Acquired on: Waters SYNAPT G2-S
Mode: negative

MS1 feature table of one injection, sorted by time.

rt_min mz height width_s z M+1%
11.46 218.986 3.1e2 16 - -
11.46 337.039 2.9e2 13 - -
11.46 180.973 2.7e2 21 - -
11.48 323.190 9.7e2 10 1 20
11.48 279.167 3.4e2 10 - -
11.48 389.165 2.6e2 8 - -
11.50 489.215 6.1e2 7 - -
11.50 465.304 2.8e2 9 - -
11.51 378.159 3.3e2 6 - -
11.51 595.296 2.5e2 20 - -
11.51 209.081 2.5e2 15 - -
11.53 361.167 1.3e3 8 - -
11.53 398.228 3.9e2 9 - -
11.58 836.579 3.3e2 17 - -
11.58 908.580 2.5e2 5 - -
11.59 441.253 1.9e3 9 1 16
11.59 296.948 2.5e2 11 - -
11.63 200.986 2.8e2 14 - -
11.65 485.279 1.2e3 8 1 14
11.65 165.980 2.4e2 10 - -
11.66 141.941 3.3e2 10 - -
11.68 573.330 5.3e2 7 - -
11.68 395.131 2.7e2 6 - -
11.68 567.023 2.5e2 19 - -
11.68 599.322 2.4e2 43 - -
11.70 353.143 2.7e2 33 - -
11.70 573.336 2.6e2 8 - -
11.71 183.012 4.3e2 10 - -
11.74 367.216 7.9e2 8 1 28
11.74 529.307 7.7e2 11 - -
11.74 280.974 4.5e2 30 - -
11.74 411.349 3.4e2 7 - -
11.76 204.981 2.7e2 27 - -
11.76 417.184 2.6e2 13 - -
11.81 595.293 2.7e2 20 - -
11.83 379.156 7.5e2 22 1 25
11.83 381.174 3.1e2 6 - -
11.83 415.226 2.6e2 34 - -
11.83 183.950 2.6e2 20 - -
11.90 200.998 3.7e2 9 - -
11.93 313.172 4.5e2 11 - -
11.93 640.627 3.4e2 11 1 34
11.93 405.193 3.2e2 7 - -
11.94 411.243 4.4e2 13 1 28
11.94 326.187 4.4e2 13 - -
11.96 307.195 1.3e3 12 1 23
11.98 207.994 3.6e2 7 - -
11.98 248.959 2.7e2 11 - -
11.99 391.226 3.1e2 13 - -
11.99 356.160 2.5e2 37 - -
12.01 218.988 3.5e2 6 - -
12.01 465.306 3.0e2 10 - -
12.03 183.009 2.9e2 6 - -
12.03 228.979 2.4e2 47 - -
12.05 339.198 4.3e2 11 - -
12.05 695.547 2.6e2 14 - -
12.11 530.073 4.1e2 49 - -
12.11 455.271 3.0e2 9 - -
12.13 770.513 3.4e2 14 1 47
12.14 483.271 2.9e2 8 1 38
12.14 296.947 2.4e2 13 - -
12.16 283.988 2.7e2 28 - -
12.18 382.234 5.5e2 6 - -
12.18 205.013 3.8e2 41 - -
12.19 567.020 2.6e2 7 - -
12.19 178.051 2.5e2 28 - -
12.21 383.231 2.4e2 13 - -
12.23 393.175 5.8e2 7 - -
12.25 381.233 2.4e3 12 - -
12.25 353.035 2.8e2 7 - -
12.29 383.190 4.3e2 23 - -
12.29 353.145 4.0e2 6 - -
12.31 327.181 5.9e2 23 - -
12.34 205.978 2.8e2 18 - -
12.34 166.000 2.7e2 7 - -
12.39 351.222 6.1e2 9 - -
12.41 168.002 3.3e2 8 - -
12.43 145.052 3.4e2 27 - -
12.43 595.291 3.2e2 8 - -
12.43 567.025 2.9e2 19 - -
12.45 425.259 1.0e3 13 1 36
12.47 248.961 3.9e2 5 - -
12.47 770.523 2.9e2 12 - -
12.49 438.984 2.4e2 19 - -
12.51 321.211 1.8e3 13 1 23
12.51 130.041 5.5e2 26 - -
12.51 172.063 3.3e2 48 - -
12.51 157.051 2.7e2 15 - -
12.53 770.512 3.6e2 16 1 66
12.54 147.068 5.0e2 5 - -
12.54 906.620 4.2e2 6 - -
12.54 219.000 3.3e2 9 - -
12.54 335.226 2.7e2 7 - -
12.56 425.368 6.9e2 5 - -
12.56 362.239 3.8e2 12 - -
12.56 204.030 2.6e2 24 - -
12.58 858.569 3.5e2 7 1 71
12.58 349.002 3.2e2 20 - -
12.61 280.972 3.9e2 12 - -
12.61 125.929 3.3e2 26 - -
12.61 158.047 2.4e2 13 - -
12.66 349.205 4.2e2 11 - -
12.69 469.284 5.2e2 14 - -
12.69 168.002 3.9e2 5 - -
12.69 218.986 3.0e2 12 - -
12.69 171.957 2.3e2 47 - -
12.71 320.037 3.0e2 28 - -
12.71 322.048 2.5e2 18 - -
12.71 423.988 2.5e2 8 - -
12.71 122.036 2.4e2 11 - -
12.73 383.193 2.8e2 16 - -
12.76 362.237 3.2e2 14 - -
12.76 183.951 2.9e2 11 - -
12.78 808.552 6.4e2 23 - -
12.78 151.013 4.3e2 23 - -
12.78 513.309 2.7e2 14 - -
12.79 218.989 3.2e2 16 - -
12.79 395.251 2.6e2 9 - -
12.84 834.568 5.0e2 15 1 53
12.84 861.587 3.2e2 15 - -
12.86 120.056 3.7e2 21 - -
12.86 200.986 3.4e2 33 - -
12.89 106.041 4.3e2 31 - -
12.89 100.934 2.6e2 7 - -
12.89 407.187 2.5e2 9 - -
12.91 340.204 6.1e2 11 - -
12.91 809.556 3.3e2 28 - -
12.91 218.985 2.4e2 16 - -
12.91 860.571 2.4e2 11 - -
12.93 189.039 7.3e2 148 - -
12.93 355.159 6.2e2 29 - -
12.93 134.895 5.3e2 5 - -
12.93 206.987 3.6e2 6 - -
12.93 834.575 3.1e2 12 - -
12.96 193.088 2.4e2 16 - -
12.99 131.036 5.3e2 10 - -
12.99 860.586 4.4e2 20 - -
12.99 205.977 4.1e2 10 - -
12.99 296.947 3.3e2 16 - -
13.04 339.200 3.1e3 31 - -
13.06 365.237 4.0e2 11 - -
13.07 145.051 3.3e2 12 - -
13.09 187.097 4.0e2 5 - -
13.16 340.204 8.7e2 22 - -
13.16 481.426 3.9e2 7 - -
13.18 109.933 3.1e2 23 - -
13.21 120.056 3.4e2 18 - -
13.22 151.012 4.4e2 13 - -
13.22 205.013 3.1e2 9 - -
13.22 133.052 2.6e2 7 - -
13.26 135.971 4.9e2 11 - -
13.26 209.080 3.3e2 10 - -
13.27 168.003 4.2e2 6 - -
13.27 483.278 4.1e2 8 - -
13.29 100.933 4.4e2 18 - -
13.29 289.975 3.7e2 8 - -
13.29 266.150 3.5e2 16 - -
13.29 397.226 3.3e2 10 - -
13.29 377.247 2.8e2 5 - -
13.29 557.024 2.6e2 10 - -
13.31 336.030 4.2e3 3 - -
13.31 165.999 4.1e3 4 2 12
13.31 454.972 3.9e3 3 1 16
13.31 205.978 3.8e3 4 2 19
13.31 218.997 3.8e3 4 1 8
13.31 199.007 3.8e3 4 - -
13.31 424.979 3.2e3 3 - -
13.31 349.002 3.1e3 3 - -
13.31 258.992 2.9e3 5 1 12
13.31 215.002 2.7e3 3 - -
13.31 268.038 2.4e3 3 - -
13.31 367.012 1.9e3 3 - -
13.31 206.986 1.7e3 3 - -
13.31 551.048 1.7e3 5 - -
13.31 167.007 1.6e3 3 - -
13.31 351.053 1.6e3 3 - -
13.31 352.025 1.5e3 3 - -
13.31 208.990 1.5e3 3 - -
13.31 436.962 1.4e3 3 - -
13.31 228.009 1.4e3 3 - -
13.31 369.029 1.3e3 3 - -
13.31 121.029 1.3e3 4 - -
13.31 116.928 1.3e3 7 - -
13.31 343.026 1.1e3 3 - -
13.31 273.076 1.0e3 3 - -
13.31 452.937 1.0e3 3 - -
13.31 452.994 9.9e2 4 - -
13.31 412.964 9.3e2 3 - -
13.31 450.921 8.7e2 3 - -
13.31 119.049 7.6e2 3 - -
13.31 175.004 7.5e2 4 - -
13.31 137.024 7.3e2 6 - -
13.31 223.987 7.2e2 4 - -
13.31 367.049 7.1e2 3 - -
13.31 472.946 6.6e2 8 - -
13.31 434.947 6.4e2 7 - -
13.31 222.981 6.3e2 3 - -
13.31 468.950 6.2e2 3 - -
13.31 525.034 6.0e2 4 - -
13.31 306.920 5.9e2 4 - -
